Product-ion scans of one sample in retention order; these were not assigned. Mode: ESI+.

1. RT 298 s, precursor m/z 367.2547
strong (>30%): 367.2548 365.1402
medium (5-30%): 365.2392 365.1928 333.6592 319.2292 315.2270 315.1669 307.1622 305.2015 286.3434 271.1161 260.1075 258.0764 235.0464 233.1827 227.1827 217.7696 207.0522 194.2041 181.8293 143.0613

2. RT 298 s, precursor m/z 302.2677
strong (>30%): 266.2472 226.2167
medium (5-30%): 302.2704 285.2297 284.2647 284.2256 267.2596 266.1995 266.0830 241.1579 236.2410 227.2127 223.2133 220.0872 219.0786 205.1919 180.1104 165.1685 124.1111 120.0800 117.0654 94.0615

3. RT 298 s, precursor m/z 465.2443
strong (>30%): 465.2446 463.2688 463.2127 404.9875 182.1193
medium (5-30%): 463.3465 417.2581 415.8133 413.1997 409.7720 407.2698 386.1737 355.1463 353.1853 321.1737 305.1318 265.2136 227.2127 226.2238 226.1759 166.0983 154.0486

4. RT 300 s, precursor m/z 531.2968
strong (>30%): 529.6913 529.3412 529.2713 528.3226 514.2946 446.0731 416.6859 400.1830 399.2598 390.1770 361.1725 353.2355 353.1869 284.2253 274.1161 261.1122 255.7886 253.3086 233.0777 211.0808 199.1331 96.9596

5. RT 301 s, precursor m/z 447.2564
strong (>30%): 445.2601 440.2190 438.2210 429.2477 423.1658 413.2684 411.2455 399.1118 386.1099 365.2760 265.1350 264.1830 256.1479 227.1260 222.0693 221.1152 221.0028 213.1065 165.8900 125.0949 109.0623 107.0946

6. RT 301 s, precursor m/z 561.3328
strong (>30%): 559.3256 557.8411 543.3033 527.3292 505.3103 479.9555 465.2749 453.6708 392.2390 386.2272 377.2291 361.2474 349.1985 325.2375 285.1481 285.0809 231.1168 212.1488 189.1171 167.1032 165.0247 117.0392

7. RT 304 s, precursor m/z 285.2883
strong (>30%): 285.2921 283.1656 267.1582 254.1197 245.0676 241.2323 240.2337 225.2485 225.1111 219.0133 218.1335 203.1751 165.9190 157.1242 151.1104 114.0421 109.0646
medium (5-30%): 237.0979 222.9513 151.0223 139.1389 96.9556

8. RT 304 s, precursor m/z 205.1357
strong (>30%): 205.1317
medium (5-30%): 203.1042 178.1124 137.0946 105.0735

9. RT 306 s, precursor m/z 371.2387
strong (>30%): 369.3543 369.1860 337.7942 336.0698 335.1947 333.2516 321.1982 321.1054 317.2261 309.1182 285.7505 263.1364 260.1712 235.0735 205.0690 202.0731 201.0871 191.1373 167.1076 167.0793 143.0730 119.0852

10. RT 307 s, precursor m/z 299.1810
strong (>30%): 299.1841 258.2390 257.2529 240.2310
medium (5-30%): 297.2389 289.0977 283.0451 281.2231 278.3102 273.1447 241.2255 235.9623 219.0133 207.0088 204.9977 201.1857 191.0684 151.1104 138.8808 137.0922 119.0070 105.1245

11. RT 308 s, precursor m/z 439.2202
strong (>30%): 437.2556 421.2274 414.1140 410.6986 387.8256 386.3141 376.1714 367.0782 342.1945 324.9331 304.2713 275.1452 264.2030 249.1319 234.1164 227.1255 225.1531 211.0924 203.0703 162.0902 137.1320 133.1065

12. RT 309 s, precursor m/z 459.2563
strong (>30%): 457.2333 441.2498 423.2379 328.2422 285.1689 253.1372
medium (5-30%): 457.7207 456.2571 403.1906 386.2437 264.1286 263.2398 248.0586 245.1270 234.0798 227.1375 186.0994 163.0469 158.0888 133.0989 113.0941 109.1041

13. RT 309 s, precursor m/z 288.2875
strong (>30%): 288.2890
medium (5-30%): 276.3085 260.1360 245.0802 242.0672 233.8484 232.9393 225.1381 165.0864 145.1013 144.1009 143.0802 139.1132 135.1210 106.0797 99.0560
weak (<5%): 271.2665 251.1654 194.9201

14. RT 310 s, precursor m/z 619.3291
strong (>30%): 619.3218 617.3658 617.3171 601.3267 599.3043 594.7619 585.3151 583.4627 580.1262 513.2117 477.2769 477.1829 462.3011 460.2231 456.7673 429.2231 404.2383 397.2054 337.1179 254.1042 249.1098 199.1218

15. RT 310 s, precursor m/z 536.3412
strong (>30%): 534.3994 534.3138 534.2332 533.3006 520.3560 518.3246 517.3592 400.8919 395.1977 378.2045 297.1601 243.1708 228.1494 184.0689 175.0708 161.0580 159.0938 157.1043 142.0606 137.0667 121.0633
medium (5-30%): 219.1351

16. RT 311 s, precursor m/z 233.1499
strong (>30%): 233.1516 231.1332
medium (5-30%): 224.0910 217.8426 205.1232 205.0804 196.0861 182.8395 180.0746 177.0381 176.1098 169.1179 168.0687 165.2014 143.0801 112.1225 79.0561

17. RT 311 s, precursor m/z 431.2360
strong (>30%): 429.2650 429.2299 429.1841 423.7071 415.2635 414.2579 412.1477 411.2512 410.4363 341.1896 335.1764 316.0786 301.0669 283.0853 245.1655 245.1411 235.1040 233.1510 227.1309 158.9658 137.0993 97.1007

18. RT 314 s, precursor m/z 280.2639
strong (>30%): 278.1812 277.1855 273.0951 265.1870 264.1832 260.1232 235.1739 216.1478 215.0548 194.0899 193.0929 192.0710 160.0540 146.1050 141.0942 98.9469 95.0463
medium (5-30%): 131.8418 103.9644

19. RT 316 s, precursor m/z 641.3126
strong (>30%): 641.3094 639.3204 637.3511 533.3802 467.2353 457.2564 456.1888 432.7682 428.2133 387.2102 361.2063 359.1477 317.1659 316.2927 289.1587 289.1350 263.1686 249.1600 227.1883 226.9424 184.0850 131.0501

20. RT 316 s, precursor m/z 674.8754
strong (>30%): 673.3561 673.2337 672.8929 671.8849 671.3500 665.7664 663.3806 661.2395 655.3414 642.3779 599.3282 529.2604 524.5274 495.2104 467.3385 445.2535 337.1068 314.1354 221.8590 211.1270 199.1357 183.1249

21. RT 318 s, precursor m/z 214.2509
strong (>30%): 214.2513
medium (5-30%): 198.1206 195.1399 188.0272 177.1258 174.9946 169.0017 141.1253
weak (<5%): 154.9230 125.9828

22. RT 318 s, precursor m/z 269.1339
strong (>30%): 267.1625 254.2460 253.1600 250.9512 237.1841 233.1614 229.1157 221.1277 217.1884 211.1389 206.0224 186.0239 184.1150 171.0858 151.0715 141.0686 133.1089 126.0655 123.0755 109.0980
medium (5-30%): 199.1360 187.1603

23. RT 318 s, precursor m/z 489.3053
strong (>30%): 489.2992 487.2679 486.9809 486.9437 486.5945 486.3311 473.2958 463.2993 445.0988 427.1890 349.2260 348.9843 319.1189 306.1932 302.1804 293.1768 275.1686 236.1768 195.0982 163.0700 147.1200 134.0728

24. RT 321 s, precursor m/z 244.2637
strong (>30%): 244.2631
medium (5-30%): 242.2747 227.2575 227.0445 226.2475 226.1786 219.0312 204.1609 176.0281 154.9365 142.1271 136.0596 135.0479 133.0192 121.0633 113.9062 102.8494
weak (<5%): 221.8473 211.0664 191.1401 98.0523

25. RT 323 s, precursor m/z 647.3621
strong (>30%): 647.3660 628.3312 578.3729 549.3333 533.2241 520.3195 504.2469 503.2430 479.2982 463.2772 387.2416 365.1473 357.2041 333.1681 257.1272 243.1366 239.1404 233.0760 225.1649 186.8226 125.0907 123.0798

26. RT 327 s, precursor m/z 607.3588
strong (>30%): 607.3638 605.3876 605.3398 589.8023 570.2364 553.2986 526.7640 521.1376 510.5508 495.3261 401.2235 397.2422 391.2079 383.2223 361.1576 347.1313 315.8809 264.9186 246.0754 203.1159 189.1204 125.1064

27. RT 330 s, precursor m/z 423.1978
strong (>30%): 423.2007 421.2529 421.2428 421.2017
medium (5-30%): 421.1854 420.2604 405.1991 401.6851 389.2573 326.1467 307.0849 286.7337 282.1418 269.0353 217.1293 207.1033 199.1554 192.1236 159.0862 131.0022 123.0842 109.1020

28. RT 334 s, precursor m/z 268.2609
strong (>30%): 266.1804 249.7231 233.1523 232.1444 216.1015 166.1316 151.9854 151.8701 135.0494 110.9980 109.0585 107.0837
medium (5-30%): 213.1653 150.1726

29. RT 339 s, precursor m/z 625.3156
strong (>30%): 625.3192
medium (5-30%): 622.3643 606.3466 582.3535 571.3541 569.9515 565.9577 536.2119 496.1551 471.7600 398.1951 393.2263 367.1969 340.3015 317.2090 300.8948 289.1998 227.1167 198.1151 177.0941 137.0948 108.0135

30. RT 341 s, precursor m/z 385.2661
strong (>30%): 385.2645 323.1421 243.1277 203.1026 185.0919 142.9827 116.0743 97.1067
medium (5-30%): 383.2147 211.1389 193.1654 186.1108 184.0745 175.1132 155.0804 139.0899 136.9224 126.0805 109.0606 107.0867 97.0596 82.0426

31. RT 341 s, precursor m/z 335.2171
strong (>30%): 335.2204
medium (5-30%): 333.1577 327.9578 315.6653 277.2143 271.1227 261.9597 252.1223 227.0627 225.1026 215.1283 214.2039 203.1074 137.1321
weak (<5%): 333.1977 332.6674 293.2041

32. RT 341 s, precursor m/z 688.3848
strong (>30%): 688.3945 685.9179 685.3754 682.8226 677.3881 672.4243 655.4172 652.2636 632.2346 587.2098 538.7589 483.3142 459.9552 336.2236 267.1978 254.1839 247.1663 213.0984 207.1524 203.1046 199.1866 175.1290

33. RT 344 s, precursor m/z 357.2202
strong (>30%): 357.2230 355.2341 355.1953 343.1600 341.7163 339.2131 337.1729 334.1828 320.8205 298.3314 292.1450 281.2335 262.3075 251.1687 157.0831 152.0687 134.9961 131.0821 84.8975
medium (5-30%): 337.2350 333.0958 281.2034

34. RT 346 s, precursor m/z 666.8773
strong (>30%): 665.3484 665.1953 664.3903 663.8784 651.3889 623.3474 578.3779 564.1215 514.2629 499.3112 435.2231 409.2157 405.2114 389.2144 381.1882 323.1918 306.1859 283.1525 231.1415 149.1061 138.0635 123.0798

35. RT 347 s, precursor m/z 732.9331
strong (>30%): 732.9273 731.4042 700.4034 696.5424 695.3505 688.0432 681.4099 597.3131 576.3359 553.2684 525.2984 495.3153 459.3574 383.2689 375.2533 359.2461 355.1384 337.1838 242.1478 195.1453 125.0952 102.9807

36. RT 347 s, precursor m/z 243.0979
strong (>30%): 243.0965
medium (5-30%): 241.1855 241.0924 227.2005 227.0355 226.1816 209.1565 204.9865 204.1041 203.0619 199.8781 197.1188 187.1710 183.1816 183.0092 176.1047 166.9020 164.1212 145.9513 138.1056 111.1153 78.0999

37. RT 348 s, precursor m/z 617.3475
strong (>30%): 617.3534 615.3648 603.3454 601.8406 600.3531 599.3414 599.3328 582.3237 581.3680 581.3188 530.9514 429.2534 415.2223 397.1707 370.1736 289.1758 269.1564 241.1453 233.1308 227.1285 139.1414 107.0866

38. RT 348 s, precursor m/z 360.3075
strong (>30%): 360.3073 323.2455 322.0550 256.2345 249.1508 201.1548 163.0749
medium (5-30%): 344.2558 343.2635 343.2062 341.1314 340.1873 338.9953 255.2324 250.0878 246.0784 217.1413 181.0838 162.8894 132.1030 125.0929 105.0389

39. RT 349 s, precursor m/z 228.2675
strong (>30%): 228.2665
medium (5-30%): 220.9914 195.1592 186.9586 174.1319 145.9537 134.1072 112.9756 93.0757
weak (<5%): 202.1128

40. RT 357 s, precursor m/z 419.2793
strong (>30%): 417.3342 417.3184 417.2471 392.2003 391.6841 379.1418 371.7528 355.1219 344.1930 337.1055 317.6624 312.1316 311.1337 309.1043 280.2229 274.2446 271.3321 220.1460 205.1233 149.1352 149.0623 108.9545

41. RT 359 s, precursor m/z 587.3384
strong (>30%): 587.3393 570.3436 569.3294 551.3262 549.3572 527.2301 460.3094 445.2205 439.3271 439.2457 418.2234 399.2409 397.2276 396.2591 381.2332 313.1700 268.1583 227.1288 151.0690 119.0897 108.0962 104.0337

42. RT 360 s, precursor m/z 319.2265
strong (>30%): 317.2159 303.0528 300.2597 299.2516 299.1674 283.2498 281.2497 279.2311 270.0552 261.1163 246.2315 245.1957 239.1437 217.2001 211.2082 205.1320 200.0696 184.1366 165.1710 143.0065 125.1286 96.0895

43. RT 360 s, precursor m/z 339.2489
strong (>30%): 339.2521 337.1060
medium (5-30%): 337.2554 336.8220 317.1800 297.1842 264.1448 222.1261 211.9579 179.8939 147.1126 123.0732 98.0976
weak (<5%): 336.9023 321.1769 315.8488 301.1949 285.1319 227.0565 197.9076 194.1651 159.1165

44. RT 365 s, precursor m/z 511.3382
strong (>30%): 511.3407 426.8598 416.4586 373.1743 358.2020 267.2334 211.1330 171.0727 152.9487
medium (5-30%): 509.3417 509.2847 490.9813 478.2664 471.2843 354.2459 340.1691 295.1873 195.1343 191.1815 189.0355 133.0790 99.1135

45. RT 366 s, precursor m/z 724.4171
strong (>30%): 724.4210
medium (5-30%): 722.4453 707.3931 680.7797 615.3629 609.3591 560.3791 555.3098 496.7844 447.2763 409.2520 383.2066 349.1700 307.1585 303.1255 260.9843 235.1334 193.1237 171.0935 165.0865 152.0343 127.1067

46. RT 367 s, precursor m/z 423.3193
strong (>30%): 421.2505 421.2161 404.2505 404.1345 396.1797 392.9418 366.2513 331.2095 327.2154 325.2275 321.1664 319.7803 319.1751 314.1498 309.2165 291.1830 253.1503 234.1591 201.1463 199.1443 171.0362 110.0981

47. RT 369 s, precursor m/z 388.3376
strong (>30%): 388.3429 269.2503
medium (5-30%): 386.3339 372.2137 371.1700 348.1927 347.6725 345.2020 333.7463 333.1684 321.2128 277.2159 270.2480 270.0388 257.7438 256.8020 244.7627 231.2082 190.8322 187.0214 110.1106 109.1021

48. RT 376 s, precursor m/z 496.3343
strong (>30%): 496.3370 478.3263 391.2424 371.2267 209.1100
medium (5-30%): 474.5814 416.3926 397.2571 363.2010 349.6641 329.1437 325.2052 294.1375 267.1872 265.1966 259.2087 254.0753 240.0828 195.1088 185.0798 184.0805 105.0856

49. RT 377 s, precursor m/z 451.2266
strong (>30%): 451.2258 449.3341
medium (5-30%): 449.2766 431.2866 428.1839 416.3683 413.3441 392.1502 371.2727 359.4076 353.1227 308.0410 302.1865 279.1772 254.0626 242.1442 241.1448 190.1145 182.1107 163.1432 154.9684 114.0866

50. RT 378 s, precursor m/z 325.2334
strong (>30%): 325.2313 285.2718
medium (5-30%): 323.2200 308.2752 307.2562 303.2878 302.2592 286.2796 276.1163 275.7856 266.2414 185.1341 81.9579

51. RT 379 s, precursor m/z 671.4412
strong (>30%): 671.4496 653.4930 622.0157 497.3696 465.2870 437.3429 387.2062 375.2220 357.1487 356.1501 253.0645 247.1220
medium (5-30%): 669.3990 637.3331 467.3083 447.2926 376.2174 375.3069 332.2096 183.1168 149.1011 104.0559

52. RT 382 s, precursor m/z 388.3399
strong (>30%): 388.3412
medium (5-30%): 386.3726 386.1575 369.1822 368.2191 353.2614 349.1737 345.1388 335.9202 333.2117 325.3206 323.8253 319.6555 284.2703 283.2674 280.8729 212.1056 200.7879 132.1011 109.0978 76.0902
weak (<5%): 320.2536

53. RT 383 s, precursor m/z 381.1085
strong (>30%): 381.1119 379.3234 379.2885 379.2497 378.7267 360.2533 358.1861 325.1155 322.3145 311.2175 277.0662 272.0764 266.9335 264.1540 241.0583 207.1231 195.0254 181.0754 156.0854 111.1151
medium (5-30%): 372.7814 235.0640

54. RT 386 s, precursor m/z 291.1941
strong (>30%): 289.2401 289.1454 289.1183 288.9457 276.2094 272.8720 268.0473 249.1539 229.2150 217.1618 167.0331 115.9632 99.0778
medium (5-30%): 245.7943

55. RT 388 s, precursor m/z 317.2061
strong (>30%): 317.2106
medium (5-30%): 315.3330 315.2835 314.0267 297.2223 289.1863 277.2162 270.1503 251.2324 231.9352 149.0570
weak (<5%): 102.1101

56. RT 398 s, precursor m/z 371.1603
strong (>30%): 371.1576 369.2935 338.2703 327.3632 327.2011
medium (5-30%): 369.2668 365.2314 360.7908 347.2093 346.2049 344.3188 335.2862 329.2023 328.1996 320.2881 319.3016 283.2628 223.1716 223.1329 222.1114 175.0551 121.1028

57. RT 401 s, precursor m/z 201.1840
strong (>30%): 201.1856
medium (5-30%): 184.1634 182.9607 159.1390 158.9608 155.9762 153.1800 150.8195 146.1196 121.9694 117.1018 103.0747 101.9471

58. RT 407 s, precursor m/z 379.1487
strong (>30%): 379.1506
medium (5-30%): 377.2337 376.9052 369.2015 368.2117 363.2976 360.2238 340.1653 339.1785 319.2181 317.1944 311.2286 297.2391 293.2174 279.1744 277.8922 253.1091 213.1244 183.1385 178.0354 119.0635 109.0667

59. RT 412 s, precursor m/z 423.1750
strong (>30%): 423.1777
medium (5-30%): 421.2892 420.2841 418.1705 401.1952 394.7551 385.2042 381.2534 377.9341 375.1996 345.2909 333.9283 327.1832 307.9091 281.2503 279.0716 252.9383 231.1054 149.0382 131.0822 123.1175 119.0810

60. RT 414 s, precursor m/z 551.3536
strong (>30%): 551.3557
medium (5-30%): 549.3400 544.6047 532.3105 532.2737 519.2583 512.3198 510.2137 473.2221 467.2273 453.7314 397.2423 375.2381 336.2673 298.3418 276.1467 259.1197 210.1163 188.1036 179.2273 171.0571 125.0552

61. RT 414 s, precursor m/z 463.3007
strong (>30%): 463.3029
medium (5-30%): 461.2743 460.3394 455.3269 454.8344 437.9348 423.9002 388.3709 388.3081 373.2102 350.1602 337.1657 316.2100 303.1291 294.1932 283.1761 221.1396 214.0233 199.0602 125.0619 96.1012 85.0168

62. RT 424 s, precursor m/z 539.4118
strong (>30%): 537.3247 523.3160 474.5607 473.3326 471.2756 465.2330 439.2726 402.2042 355.2885 355.2285 353.2656 301.2640 268.0962 257.2477 250.9100 212.1232 210.1133 204.1382 189.1422 164.1416 133.0847 127.1154

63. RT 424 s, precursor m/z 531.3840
strong (>30%): 531.3865
medium (5-30%): 529.3430 513.3653 498.3027 385.1728
weak (<5%): 529.3931 512.4052 509.2338 488.0924 470.1787 461.8350 431.2710 417.2550 338.3068 335.2205 311.2673 297.1671 246.1440 205.1176 181.7916 143.0017 142.8803

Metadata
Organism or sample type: Homo sapiens
Instrument: maXis
Preparation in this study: Moist swabs (50% ethanol), extracted in ethanol-water (1:1); reverse-phase C18 LC, ESI positive, Bruker maXis Impact MS/MS.
Extract: ethanol-water (1:1)
Material: skin swab
Clinical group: healthy
Method: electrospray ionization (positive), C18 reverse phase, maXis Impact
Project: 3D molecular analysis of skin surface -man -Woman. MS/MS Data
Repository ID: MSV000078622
